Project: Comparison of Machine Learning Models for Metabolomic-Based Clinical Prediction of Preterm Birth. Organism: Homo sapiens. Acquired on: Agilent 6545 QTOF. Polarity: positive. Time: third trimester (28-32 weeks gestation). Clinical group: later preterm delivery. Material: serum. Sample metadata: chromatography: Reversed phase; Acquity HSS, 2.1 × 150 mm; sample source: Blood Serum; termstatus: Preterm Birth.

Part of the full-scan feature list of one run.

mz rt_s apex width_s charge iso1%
178.585 432 6.7e2 6 - -
376.127 432 6.1e2 7 - -
203.093 432 7.7e2 5 - -
315.138 432 7.0e2 5 - -
209.048 432 4.7e2 4 - -
185.569 433 2.0e3 6 - -
373.219 433 1.4e3 7 - -
179.580 433 5.6e2 5 - -
301.198 433 1.2e3 12 - -
353.193 433 7.2e2 5 - -
762.475 433 6.6e2 2 - -
165.056 433 5.2e2 5 - -
626.352 433 4.4e2 4 - -
455.271 433 1.1e3 10 - -
252.635 433 6.0e2 3 - -
430.294 433 5.8e2 4 - -
466.315 434 2.4e3 3 1 25
488.298 434 2.2e3 3 - -
285.166 434 7.6e2 5 - -
223.096 434 6.9e2 3 - -
412.283 434 6.2e2 3 - -
404.125 434 5.6e2 5 - -
477.285 434 9.8e2 9 2 54
499.297 434 7.7e2 10 - -
181.086 434 6.7e2 4 - -
389.727 434 6.2e2 4 2 71
535.286 434 5.5e2 5 - -
398.109 434 4.4e2 4 - -
325.161 435 7.8e2 13 - -
543.323 435 5.6e2 7 - -
531.283 435 1.2e3 3 1 28
369.224 435 7.0e2 4 - -
217.119 435 5.2e2 5 - -
546.247 435 4.9e2 3 - -
170.083 435 1.3e3 4 - -
369.187 435 7.3e2 6 - -
455.773 435 6.1e2 10 - -
109.101 435 5.2e2 6 - -
172.027 435 5.0e2 5 - -
339.177 435 4.4e2 4 - -
